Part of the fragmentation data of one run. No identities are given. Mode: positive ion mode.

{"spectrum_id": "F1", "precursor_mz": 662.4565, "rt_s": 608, "data": [[662.454, 100], [660.446, 6], [659.452, 22], [641.430, 3], [640.921, 3], [551.331, 3], [495.267, 6], [439.221, 3], [411.363, 7], [405.228, 5], [347.217, 3], [311.294, 13], [284.817, 6], [211.095, 5], [195.098, 3], [149.055, 3], [136.058, 3]]}

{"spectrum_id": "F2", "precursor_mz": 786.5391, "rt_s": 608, "data": [[786.539, 100], [784.544, 2], [783.536, 2], [622.442, 2], [617.437, 2], [515.356, 2], [478.357, 2], [339.144, 2], [333.206, 2], [293.136, 1], [284.811, 4], [251.126, 1], [184.885, 2]]}

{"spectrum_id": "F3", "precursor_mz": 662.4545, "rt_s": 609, "data": [[662.456, 100], [660.461, 9], [659.456, 28], [551.314, 5], [411.357, 11], [407.166, 5], [403.211, 6], [311.291, 9], [265.101, 5], [265.062, 5], [235.129, 5]]}

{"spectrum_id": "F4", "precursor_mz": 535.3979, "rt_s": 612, "data": [[535.396, 100], [533.377, 18], [532.412, 4], [532.366, 5], [371.164, 4], [299.308, 5], [283.280, 3], [282.277, 20], [275.164, 6], [267.120, 3], [184.887, 7], [140.068, 4], [123.039, 5]]}

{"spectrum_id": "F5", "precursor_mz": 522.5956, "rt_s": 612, "data": [[522.598, 100], [520.406, 4], [519.366, 4], [461.249, 3], [235.124, 5], [209.116, 5], [193.082, 3], [190.904, 4], [179.106, 3], [105.069, 4]]}

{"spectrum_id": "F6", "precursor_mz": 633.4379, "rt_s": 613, "data": [[633.432, 100], [631.443, 31], [630.449, 12], [349.163, 7], [337.160, 4], [197.078, 8], [163.111, 4], [163.068, 5], [147.077, 5], [123.039, 6], [80.946, 6], [64.977, 4]]}

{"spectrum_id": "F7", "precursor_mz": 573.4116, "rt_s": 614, "data": [[573.411, 38], [571.475, 2], [571.408, 6], [517.396, 4], [319.181, 5], [318.174, 21], [317.171, 100], [315.155, 4], [291.159, 3], [233.113, 6], [184.888, 2], [140.067, 2]]}

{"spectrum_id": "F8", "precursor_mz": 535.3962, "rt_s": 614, "data": [[535.398, 100], [533.384, 17], [336.800, 4], [283.281, 3], [282.276, 22], [281.298, 5], [233.116, 4], [184.890, 5], [181.076, 3], [163.072, 3], [137.057, 3], [123.114, 3], [123.042, 3], [80.948, 3]]}

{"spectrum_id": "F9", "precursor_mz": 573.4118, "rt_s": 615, "data": [[573.414, 38], [571.467, 3], [571.402, 10], [517.387, 4], [319.186, 9], [318.175, 18], [317.172, 100], [315.152, 4], [284.814, 2], [233.113, 4], [184.888, 3], [181.083, 3], [173.074, 2]]}

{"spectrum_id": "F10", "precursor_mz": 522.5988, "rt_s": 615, "data": [[522.597, 100], [520.403, 6], [519.406, 9], [519.270, 4], [284.811, 4], [235.128, 11], [233.114, 4], [209.115, 7], [209.081, 3], [190.899, 5], [162.907, 4], [123.079, 3]]}

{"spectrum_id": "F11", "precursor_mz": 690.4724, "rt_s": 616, "data": [[690.471, 100], [688.481, 7], [687.475, 13], [687.445, 12], [237.106, 3], [233.116, 4], [213.126, 3], [195.069, 3], [190.900, 4], [151.111, 3]]}

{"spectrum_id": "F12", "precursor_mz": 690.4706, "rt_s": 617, "data": [[690.470, 100], [688.479, 2], [688.435, 2], [687.469, 5], [687.440, 4], [407.241, 1], [351.138, 2], [342.774, 1], [281.141, 2], [265.102, 2], [255.121, 2], [233.106, 2], [197.077, 3], [193.082, 2], [190.901, 3]]}

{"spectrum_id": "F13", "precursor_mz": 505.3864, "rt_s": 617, "data": [[505.386, 100], [503.369, 11], [503.316, 9], [242.843, 8], [184.888, 4], [123.040, 5], [80.945, 6]]}

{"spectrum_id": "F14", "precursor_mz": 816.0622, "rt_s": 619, "data": [[816.063, 100], [813.624, 2], [813.548, 6], [659.522, 2], [648.449, 2], [506.662, 2], [467.356, 3], [208.888, 3], [175.130, 3], [101.058, 2]]}

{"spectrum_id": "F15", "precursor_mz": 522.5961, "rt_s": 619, "data": [[522.596, 100], [520.403, 5], [519.397, 12], [461.358, 3], [357.146, 3], [293.171, 4], [270.319, 6], [265.137, 4], [235.129, 10], [223.093, 4], [211.095, 4], [190.902, 7], [181.084, 4], [123.040, 5]]}

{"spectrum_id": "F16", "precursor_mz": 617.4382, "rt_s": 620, "data": [[617.439, 100], [615.524, 3], [615.426, 17], [614.417, 3], [558.014, 15], [540.003, 33], [527.409, 2], [477.992, 19], [475.993, 11], [457.981, 4], [455.991, 7], [416.968, 3], [415.969, 8], [413.973, 4], [395.960, 2], [393.972, 10], [361.207, 2], [353.954, 4], [352.946, 3], [351.962, 5], [349.969, 2], [334.172, 2], [333.167, 15], [331.955, 3], [331.151, 5], [291.939, 3], [290.925, 2], [289.943, 3], [287.942, 2], [286.933, 2], [269.995, 2], [247.934, 2], [204.972, 2], [167.105, 3], [165.088, 2], [125.989, 3]]}

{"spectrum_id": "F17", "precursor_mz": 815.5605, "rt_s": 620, "data": [[815.559, 100], [813.578, 3], [284.812, 2], [117.089, 1]]}

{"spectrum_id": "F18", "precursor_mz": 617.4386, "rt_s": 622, "data": [[617.440, 100], [615.422, 8], [614.420, 2], [602.022, 2], [558.016, 13], [540.005, 30], [477.989, 16], [475.991, 6], [457.979, 2], [455.990, 8], [415.974, 4], [413.978, 5], [411.977, 2], [395.962, 2], [393.968, 6], [391.971, 2], [373.964, 2], [371.971, 2], [351.962, 1], [335.177, 2], [334.173, 3], [333.946, 2], [333.169, 10], [331.955, 4], [331.149, 6], [329.962, 2], [309.955, 2], [292.919, 2], [287.941, 2], [242.834, 1], [223.097, 2], [217.103, 2], [184.891, 2], [137.061, 2], [123.042, 2], [80.947, 2]]}

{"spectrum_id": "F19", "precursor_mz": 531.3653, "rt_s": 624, "data": [[531.369, 100], [529.373, 11], [529.278, 6], [471.331, 7], [323.148, 7], [207.134, 5], [184.887, 17], [137.057, 8]]}

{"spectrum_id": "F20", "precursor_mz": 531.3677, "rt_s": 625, "data": [[531.369, 100], [529.367, 9], [528.452, 5], [261.145, 5], [196.862, 9], [184.890, 11], [137.094, 4], [137.056, 4], [80.947, 6]]}

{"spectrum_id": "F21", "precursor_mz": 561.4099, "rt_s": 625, "data": [[561.412, 100], [559.515, 16], [559.475, 13], [559.408, 23], [373.237, 4], [310.309, 15], [299.303, 4], [284.812, 6], [282.278, 28], [184.893, 4], [123.041, 5]]}

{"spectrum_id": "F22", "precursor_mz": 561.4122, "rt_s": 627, "data": [[561.411, 100], [559.513, 16], [559.403, 19], [559.310, 4], [559.131, 6], [310.312, 9], [299.303, 6], [282.280, 13], [281.297, 5], [281.141, 4], [279.151, 5], [275.114, 3], [242.850, 4], [123.041, 4]]}

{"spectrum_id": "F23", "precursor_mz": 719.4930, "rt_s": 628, "data": [[719.492, 100], [717.491, 24], [716.466, 3], [435.219, 2], [417.325, 2], [416.322, 5], [411.364, 2], [371.167, 2], [341.291, 2], [284.814, 2], [251.126, 2], [184.889, 2]]}

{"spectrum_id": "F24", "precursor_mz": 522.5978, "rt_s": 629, "data": [[522.598, 100], [520.405, 8], [519.402, 17], [295.111, 4], [263.164, 5], [235.131, 6], [233.115, 4], [209.117, 5], [209.080, 5], [191.110, 4], [190.899, 5], [123.077, 7], [123.041, 6], [121.098, 4]]}

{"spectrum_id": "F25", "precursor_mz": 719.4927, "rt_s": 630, "data": [[719.491, 100], [717.487, 10], [716.480, 2], [678.478, 1], [416.316, 2], [137.056, 3]]}

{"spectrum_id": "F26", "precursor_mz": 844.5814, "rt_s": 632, "data": [[844.583, 100], [351.180, 2], [342.768, 2], [337.161, 2], [123.040, 3]]}

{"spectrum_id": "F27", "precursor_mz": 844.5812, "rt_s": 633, "data": [[844.581, 100], [783.189, 2], [782.176, 2], [284.810, 2], [147.004, 2]]}

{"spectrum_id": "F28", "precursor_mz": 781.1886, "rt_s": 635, "data": [[781.188, 100], [779.532, 2], [778.549, 2], [777.560, 4], [445.122, 1], [432.082, 1], [431.076, 1], [430.084, 2], [400.734, 2], [374.107, 1], [373.096, 2], [372.100, 5], [371.101, 2], [361.026, 3], [359.030, 2], [358.066, 3], [357.069, 7], [356.070, 4], [355.073, 7], [343.020, 1], [341.018, 2], [301.054, 1], [300.060, 2], [299.061, 4], [286.007, 1], [285.012, 2], [284.816, 2], [283.045, 2], [281.050, 3], [225.042, 2], [224.062, 2], [223.062, 4], [149.044, 1]]}

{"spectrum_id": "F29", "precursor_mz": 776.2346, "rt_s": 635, "data": [[774.521, 5], [773.536, 11], [607.445, 7], [503.107, 5], [445.123, 5], [431.085, 5], [430.086, 9], [429.089, 32], [415.039, 6], [373.100, 9], [372.102, 17], [371.101, 48], [360.032, 9], [359.028, 25], [357.068, 21], [356.070, 31], [355.069, 100], [342.021, 5], [341.013, 16], [301.061, 5], [300.058, 8], [299.061, 39], [298.080, 9], [297.079, 9], [286.006, 7], [285.008, 29], [282.055, 5], [281.051, 26], [266.997, 6], [225.060, 7], [224.062, 8], [223.063, 36], [207.027, 5], [167.054, 8], [123.039, 5], [73.045, 6]]}

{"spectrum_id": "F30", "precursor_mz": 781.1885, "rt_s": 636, "data": [[781.188, 100], [779.569, 3], [779.506, 2], [777.555, 3], [447.115, 2], [431.086, 2], [430.096, 2], [374.101, 2], [373.095, 1], [372.100, 3], [371.102, 2], [361.030, 2], [360.023, 2], [359.075, 3], [359.024, 2], [358.069, 4], [357.064, 7], [356.071, 4], [355.069, 5], [344.029, 2], [343.013, 3], [301.063, 4], [299.065, 2], [284.815, 3], [282.050, 2], [281.052, 2], [226.051, 2], [225.056, 2], [223.063, 4], [193.085, 2]]}

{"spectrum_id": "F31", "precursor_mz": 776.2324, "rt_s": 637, "data": [[774.572, 9], [774.516, 6], [773.540, 12], [607.448, 6], [446.712, 6], [431.094, 7], [429.094, 23], [415.032, 8], [374.095, 6], [372.100, 15], [371.099, 30], [360.034, 8], [359.031, 28], [357.069, 16], [356.071, 25], [355.068, 100], [341.028, 17], [300.063, 12], [299.060, 21], [286.006, 6], [285.011, 17], [281.050, 15], [266.993, 6], [264.848, 7], [255.119, 7], [225.046, 6], [223.062, 34], [207.031, 6], [197.076, 6], [167.054, 7]]}

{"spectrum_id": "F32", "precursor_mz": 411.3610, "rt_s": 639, "data": [[411.362, 100], [409.218, 5], [371.164, 4], [211.147, 4], [209.079, 5], [157.100, 6], [147.117, 6], [109.102, 4], [95.086, 7], [81.069, 14], [69.070, 5]]}

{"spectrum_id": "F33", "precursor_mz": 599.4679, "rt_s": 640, "data": [[413.369, 5], [412.366, 37], [411.362, 100], [317.172, 23], [157.098, 2]]}

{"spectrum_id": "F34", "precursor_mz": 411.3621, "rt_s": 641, "data": [[411.362, 100], [295.155, 6], [295.112, 6], [267.119, 6], [237.107, 14], [223.134, 7], [213.075, 5], [209.077, 7], [183.059, 7], [179.066, 7], [175.105, 5], [167.067, 5], [163.112, 6], [162.907, 5], [157.102, 10], [107.048, 8], [101.070, 5], [81.070, 7]]}

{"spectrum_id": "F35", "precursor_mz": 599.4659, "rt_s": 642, "data": [[413.370, 5], [412.365, 38], [411.362, 100], [318.174, 12], [317.172, 79], [195.096, 2], [135.114, 3], [81.068, 3]]}

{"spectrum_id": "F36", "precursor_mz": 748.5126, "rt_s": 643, "data": [[748.513, 100], [746.838, 2], [746.521, 3], [745.538, 5], [705.493, 2], [267.118, 2], [190.899, 3], [181.085, 2]]}

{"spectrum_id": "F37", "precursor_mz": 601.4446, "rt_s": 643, "data": [[601.445, 34], [599.430, 6], [413.369, 5], [412.363, 15], [411.363, 59], [329.159, 2], [319.177, 5], [318.177, 21], [317.171, 100], [315.157, 7], [123.041, 2]]}

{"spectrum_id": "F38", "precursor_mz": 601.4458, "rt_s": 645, "data": [[601.445, 36], [599.498, 3], [599.428, 5], [412.364, 4], [411.359, 14], [339.136, 3], [320.194, 2], [319.180, 3], [318.176, 27], [317.172, 100], [315.156, 6], [233.116, 3], [209.072, 2], [159.115, 2], [123.078, 2]]}

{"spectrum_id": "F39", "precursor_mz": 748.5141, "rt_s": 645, "data": [[748.516, 100], [746.529, 6], [745.531, 5], [275.159, 2], [253.099, 2], [123.041, 3]]}

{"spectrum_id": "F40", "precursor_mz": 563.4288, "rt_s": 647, "data": [[563.428, 100], [561.398, 19], [561.336, 3], [560.378, 3], [327.338, 3], [310.310, 17], [309.322, 4], [299.306, 5], [283.280, 2], [282.278, 19], [279.156, 3], [244.845, 2], [197.079, 4], [140.066, 3], [123.041, 3], [111.004, 2], [107.967, 2]]}

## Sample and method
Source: Homo sapiens
Acquired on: maXis
Preparation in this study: C18 reversed-phase UPLC coupled to Bruker Daltonics maXis Impact QTOF mass spectrometer.
Study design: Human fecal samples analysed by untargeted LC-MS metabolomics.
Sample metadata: material: feces; method: C18 reversed-phase UPLC, Bruker maXis Impact QTOF
Data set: ONR - Human- QTOF
